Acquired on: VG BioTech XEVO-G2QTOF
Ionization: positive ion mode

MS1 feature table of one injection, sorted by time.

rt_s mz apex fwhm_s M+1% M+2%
59 168.066 5.0e2 2 - -
59 244.127 4.5e2 1 - -
59 200.091 4.5e2 1 - -
59 100.076 4.1e2 1 - -
59 569.148 3.8e2 2 - -
59 783.215 8.6e2 2 - -
59 307.105 5.8e2 1 - -
59 246.100 4.7e2 2 - -
59 664.115 4.3e2 1 - -
59 281.106 3.9e2 1 - -
59 247.083 3.8e2 1 - -
59 98.983 3.6e2 1 - -
59 215.134 3.6e2 1 - -
59 69.034 1.0e3 4 - -
59 344.123 5.4e2 1 - -
59 423.110 4.6e2 1 - -
59 506.182 4.0e2 1 - -
59 664.127 3.6e2 2 - -
59 130.033 1.0e3 3 - -
59 219.098 7.3e2 3 - -
59 129.058 7.2e2 2 - -
59 130.090 7.0e2 1 - -
59 241.071 4.9e2 3 - -
59 462.192 4.2e2 1 - -
59 229.154 3.5e2 2 - -
60 476.009 7.4e2 3 - -
60 87.027 6.1e2 1 - -
60 541.135 5.8e2 1 - -
60 603.155 5.7e2 3 - -
60 328.121 5.5e2 1 - -
60 241.153 5.3e2 2 - -
60 253.069 4.5e2 1 - -
60 723.195 4.5e2 1 - -
60 544.128 3.6e2 1 - -
60 372.116 9.8e2 3 - -
60 129.038 4.6e2 1 - -
60 290.096 4.2e2 2 - -
60 81.034 3.6e2 3 - -
60 361.139 7.8e2 2 - -
60 177.041 7.7e2 2 - -
60 128.040 7.2e2 1 - -
60 487.175 4.6e2 1 - -
60 141.020 6.2e2 1 - -
60 255.110 6.1e2 1 - -
60 250.014 5.3e2 3 - -
60 298.151 5.1e2 1 - -
60 262.050 5.0e2 1 - -
60 686.245 4.3e2 1 44 -
60 124.042 3.8e2 2 - -
60 541.141 3.9e2 0 - -
60 739.158 3.6e2 1 - -
60 115.039 6.7e2 1 - -
60 130.084 5.8e2 1 - -
60 802.319 5.7e2 1 - -
60 247.059 5.2e2 1 - -
60 783.198 4.8e2 1 - -
60 280.142 4.7e2 1 - -
60 172.101 4.0e2 1 - -
60 365.101 3.7e2 1 - -
60 129.019 3.6e2 1 - -
60 182.028 9.8e2 1 - -
60 174.078 8.4e2 2 - -
60 177.038 7.6e2 3 - -
60 133.051 7.1e2 1 - -
60 834.089 5.5e2 1 - -
60 299.119 5.4e2 2 - -
60 613.165 4.6e2 2 - -
60 225.017 8.0e2 1 - -
60 128.071 7.5e2 3 - -
60 397.052 5.1e2 1 - -
60 258.109 6.1e2 5 - -
60 146.065 5.0e2 2 - -
60 95.013 4.2e2 1 - -
61 98.985 9.4e2 3 - -
61 220.080 3.7e2 2 - -
61 173.140 7.6e2 2 - -
61 141.019 6.3e2 1 - -
61 344.092 5.3e2 1 - -
61 282.116 5.3e2 1 - -
61 175.021 3.6e2 2 - -
61 213.125 7.5e2 1 - -
61 146.062 5.6e2 1 - -
61 169.036 4.1e2 2 - -
61 397.058 4.0e2 1 - -
61 128.034 3.7e2 1 - -
61 307.084 7.6e2 1 - -
61 129.018 4.5e2 2 - -
61 475.176 3.9e2 1 - -
61 172.094 3.6e2 2 - -
61 329.138 6.7e2 2 - -
61 268.105 5.8e2 2 - -
61 113.024 4.7e2 2 - -
61 175.025 4.5e2 2 - -
61 146.045 3.6e2 2 - -
61 148.061 8.8e2 5 - -
61 281.108 6.2e2 1 - -
61 365.106 5.1e2 1 - -
61 438.043 4.0e2 0 - -
61 246.096 3.9e2 1 - -
61 192.086 3.6e2 1 - -
